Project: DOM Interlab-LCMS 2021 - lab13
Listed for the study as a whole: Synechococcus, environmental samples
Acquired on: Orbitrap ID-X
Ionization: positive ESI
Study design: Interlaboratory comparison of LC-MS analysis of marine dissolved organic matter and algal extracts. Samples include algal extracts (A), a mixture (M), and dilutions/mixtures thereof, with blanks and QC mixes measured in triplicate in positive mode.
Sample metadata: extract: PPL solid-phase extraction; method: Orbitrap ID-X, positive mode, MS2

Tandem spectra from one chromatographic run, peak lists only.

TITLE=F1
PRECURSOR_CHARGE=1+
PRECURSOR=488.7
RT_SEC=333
# m/e	intensity (%)
173.5	38
327.6	34
347.5	29
375.5	28
385.5	14
389.5	35
389.5	33
393.5	43
407.5	55
417.6	42
421.5	37
425.6	37
435.6	84
435.6	79
453.6	100
453.6	87
471.6	48
471.7	36
488.7	14
488.7	40
488.7	76
488.8	16
//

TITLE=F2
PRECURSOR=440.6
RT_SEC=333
# m/e	intensity (%)
341.5	24
345.4	28
345.5	23
359.5	35
359.5	38
373.5	18
377.5	32
377.5	24
387.5	30
387.5	39
405.5	67
405.6	90
422.6	33
423.6	61
423.6	54
440.6	45
440.6	77
440.7	100
//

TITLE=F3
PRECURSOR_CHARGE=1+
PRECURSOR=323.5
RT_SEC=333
# m/e	intensity (%)
84.1	13
116.2	27
120.2	93
144.2	29
158.2	8
176.3	100
246.4	7
263.4	8
291.4	10
292.4	7
292.4	9
306.4	13
323.4	8
323.5	48
323.5	33
323.6	7
//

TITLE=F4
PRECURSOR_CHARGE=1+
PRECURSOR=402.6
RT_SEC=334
# m/e	intensity (%)
289.4	6
293.4	15
303.4	18
307.4	21
321.4	19
321.5	24
335.4	13
335.4	15
339.4	23
339.5	16
349.4	14
349.5	33
353.4	12
367.5	32
367.5	48
385.5	18
385.5	23
402.6	28
402.6	100
402.7	12
//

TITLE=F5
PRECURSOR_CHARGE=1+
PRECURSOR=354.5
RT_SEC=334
# m/e	intensity (%)
143.2	16
231.3	7
259.4	7
273.4	7
276.4	7
277.4	8
291.4	10
319.4	13
319.5	8
322.4	8
336.5	13
337.5	15
354.5	19
354.5	32
354.6	8
354.6	100
//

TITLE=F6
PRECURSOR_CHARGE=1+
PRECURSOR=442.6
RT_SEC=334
# m/e	intensity (%)
331.4	9
331.4	23
345.5	28
349.5	25
363.5	29
363.5	39
373.5	21
377.5	13
377.5	23
381.5	25
381.5	25
391.5	19
391.5	67
395.5	23
409.5	57
409.6	100
427.5	26
427.6	55
//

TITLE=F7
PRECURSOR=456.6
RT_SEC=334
# m/e	intensity (%)
357.5	35
361.5	29
375.5	31
375.5	49
385.5	28
389.5	13
393.5	24
393.5	34
403.5	61
407.5	14
407.5	26
421.5	38
421.6	100
422.6	27
439.6	36
439.6	63
440.6	27
456.6	65
456.7	25
//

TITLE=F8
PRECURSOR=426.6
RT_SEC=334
# m/e	intensity (%)
285.4	23
331.4	11
331.4	32
345.5	49
363.5	24
363.5	36
373.5	13
373.5	48
377.5	13
391.5	50
391.5	100
392.5	26
408.5	25
408.6	26
409.5	39
409.6	84
426.6	33
426.6	76
426.6	61
426.7	13
//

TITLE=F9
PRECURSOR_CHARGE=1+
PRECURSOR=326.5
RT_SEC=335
# m/e	intensity (%)
74.1	8
80.1	22
95.2	13
133.2	13
161.3	19
166.3	14
175.3	18
202.3	13
203.3	16
207.3	15
248.3	13
262.3	11
280.4	91
308.4	12
326.4	17
326.5	100
326.5	20
326.6	17
//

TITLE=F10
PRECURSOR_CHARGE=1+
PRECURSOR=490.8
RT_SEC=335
# m/e	intensity (%)
87.1	28
89.1	78
103.1	100
131.2	10
133.2	67
147.2	15
173.5	21
177.3	20
235.4	9
395.5	6
409.5	10
423.5	10
427.7	6
437.5	9
437.6	17
455.6	15
455.6	15
456.6	9
473.6	11
473.7	6
473.7	5
473.7	51
474.7	17
490.7	15
490.7	18
490.7	21
490.8	12
//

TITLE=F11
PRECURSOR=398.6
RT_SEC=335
# m/e	intensity (%)
285.4	18
299.4	38
303.4	33
317.4	42
317.5	42
331.4	18
335.4	45
335.5	34
345.4	34
345.5	55
348.5	34
363.5	61
363.5	100
380.5	63
381.5	73
381.5	81
398.5	64
398.6	71
//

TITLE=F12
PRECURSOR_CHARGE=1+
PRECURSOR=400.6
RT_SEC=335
# m/e	intensity (%)
273.4	27
277.4	27
287.4	27
301.4	29
305.4	36
319.4	51
337.5	58
347.5	48
347.5	27
351.5	30
365.4	12
365.5	100
365.5	54
383.5	62
400.6	29
400.6	54
400.6	45
//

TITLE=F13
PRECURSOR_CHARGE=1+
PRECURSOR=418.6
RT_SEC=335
# m/e	intensity (%)
147.2	5
173.5	11
201.3	12
305.4	17
319.4	12
323.4	15
337.5	18
347.5	11
351.5	16
355.5	10
365.5	30
383.5	11
383.5	39
401.5	14
418.6	13
418.6	31
418.6	100
418.7	20
//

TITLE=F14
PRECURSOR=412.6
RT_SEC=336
# m/e	intensity (%)
127.2	11
197.2	15
285.4	26
317.4	34
331.4	41
331.5	27
335.4	23
349.5	60
359.5	36
359.5	34
377.5	100
377.5	52
378.5	21
394.5	43
395.5	92
395.6	34
412.6	71
412.6	75
//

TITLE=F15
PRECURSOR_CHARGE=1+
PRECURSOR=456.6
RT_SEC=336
# m/e	intensity (%)
285.4	11
331.4	24
345.4	26
359.5	30
363.5	28
373.5	14
377.5	44
377.5	38
387.5	22
391.5	37
395.5	38
405.5	55
405.6	57
409.5	27
423.5	11
423.5	100
423.6	82
441.6	62
441.6	32
//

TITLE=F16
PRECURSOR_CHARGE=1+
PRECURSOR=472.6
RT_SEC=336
# m/e	intensity (%)
173.5	25
373.5	24
377.5	10
377.5	33
391.5	44
401.5	23
405.5	33
409.6	28
419.5	50
419.6	39
437.5	27
437.6	100
437.6	40
438.6	24
454.7	9
455.6	47
455.6	22
455.8	19
472.6	24
472.7	44
//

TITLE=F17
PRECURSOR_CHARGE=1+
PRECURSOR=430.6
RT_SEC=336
# m/e	intensity (%)
133.2	39
305.4	26
319.4	15
319.4	33
333.5	30
337.4	28
337.5	37
351.5	44
351.5	47
361.5	31
365.4	24
369.5	36
369.5	25
379.5	38
379.5	78
397.5	57
397.5	100
415.6	35
//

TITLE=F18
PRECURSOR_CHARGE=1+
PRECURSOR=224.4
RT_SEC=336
# m/e	intensity (%)
57.1	4
58.1	4
86.1	15
126.2	21
168.3	100
224.4	46
//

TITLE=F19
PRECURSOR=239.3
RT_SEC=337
# m/e	intensity (%)
84.2	3
123.2	4
133.2	8
134.2	4
147.2	4
161.2	36
179.2	3
179.3	13
180.3	10
189.3	5
193.3	3
193.3	8
194.3	5
207.3	10
221.3	12
239.3	100
239.4	4
//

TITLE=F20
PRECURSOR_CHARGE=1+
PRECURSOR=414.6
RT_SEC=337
# m/e	intensity (%)
273.4	26
315.4	26
319.4	17
319.4	31
333.4	25
333.5	41
347.4	10
347.5	23
351.5	27
351.5	34
361.4	24
361.5	57
365.4	10
379.5	52
379.5	100
397.5	25
397.5	50
414.6	24
414.6	23
//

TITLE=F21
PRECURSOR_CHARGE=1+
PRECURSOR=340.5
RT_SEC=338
# m/e	intensity (%)
99.1	20
130.2	40
158.2	77
159.2	80
163.3	18
199.2	19
204.3	45
215.2	9
219.3	22
237.2	14
247.3	21
261.4	25
265.4	18
279.4	24
283.3	100
284.3	15
289.4	23
307.4	53
324.5	19
324.5	19
325.5	58
//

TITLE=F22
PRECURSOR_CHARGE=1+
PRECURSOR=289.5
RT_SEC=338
# m/e	intensity (%)
86.2	5
101.2	17
109.2	19
111.2	15
121.2	9
123.2	7
127.2	25
139.2	17
157.3	5
167.3	13
169.3	100
185.3	11
227.4	24
237.3	5
255.4	8
273.4	15
//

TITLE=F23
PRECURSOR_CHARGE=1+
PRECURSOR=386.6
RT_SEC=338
# m/e	intensity (%)
103.1	40
103.2	8
117.2	100
161.2	14
287.4	6
305.4	9
305.4	9
319.4	4
323.4	10
333.4	6
333.5	12
351.5	15
351.5	19
369.5	11
369.5	7
369.5	7
386.6	11
386.6	6
//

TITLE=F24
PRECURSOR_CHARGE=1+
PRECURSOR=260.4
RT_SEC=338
# m/e	intensity (%)
99.1	100
201.3	8
260.4	11
260.4	29
260.5	7
//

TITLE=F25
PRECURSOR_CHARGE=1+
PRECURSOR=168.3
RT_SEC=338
# m/e	intensity (%)
56.1	4
58.1	22
63.9	2
69.1	6
76.1	2
79.1	4
81.2	6
83.1	7
84.1	4
85.0	2
85.1	5
86.1	43
102.2	4
109.1	17
109.2	6
126.2	45
127.2	6
136.2	2
150.2	5
168.2	3
168.3	100
168.3	6
168.3	9
//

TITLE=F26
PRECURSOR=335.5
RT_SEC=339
# m/e	intensity (%)
155.2	9
173.5	10
275.4	14
276.4	10
290.4	11
294.4	11
303.4	44
304.4	15
317.5	11
318.4	10
318.4	16
318.5	23
335.5	21
335.5	100
335.5	77
335.6	24
//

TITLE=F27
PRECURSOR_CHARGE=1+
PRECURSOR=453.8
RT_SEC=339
# m/e	intensity (%)
96.2	3
114.2	10
209.4	15
226.4	6
227.4	3
228.4	6
321.6	2
322.6	24
323.6	4
339.6	3
340.6	4
435.8	49
436.8	11
453.8	100
//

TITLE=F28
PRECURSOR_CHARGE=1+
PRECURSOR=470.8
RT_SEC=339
# m/e	intensity (%)
114.2	4
209.4	8
228.4	3
322.6	15
340.6	3
435.6	3
435.8	38
436.8	10
453.8	100
454.8	29
//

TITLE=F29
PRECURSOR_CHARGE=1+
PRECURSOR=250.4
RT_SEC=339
# m/e	intensity (%)
148.3	3
162.3	2
163.3	9
173.5	2
176.3	3
177.3	2
186.3	3
190.2	1
190.3	3
190.3	4
204.3	19
204.3	2
218.3	4
218.4	4
250.4	8
250.4	18
250.4	100
//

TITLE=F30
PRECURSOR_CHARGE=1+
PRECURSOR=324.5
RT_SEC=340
# m/e	intensity (%)
201.3	3
219.3	3
250.4	3
261.4	3
264.4	3
289.4	3
292.4	4
292.4	9
306.4	3
306.4	6
307.4	4
324.4	5
324.5	10
324.5	100
324.5	56
324.6	12
//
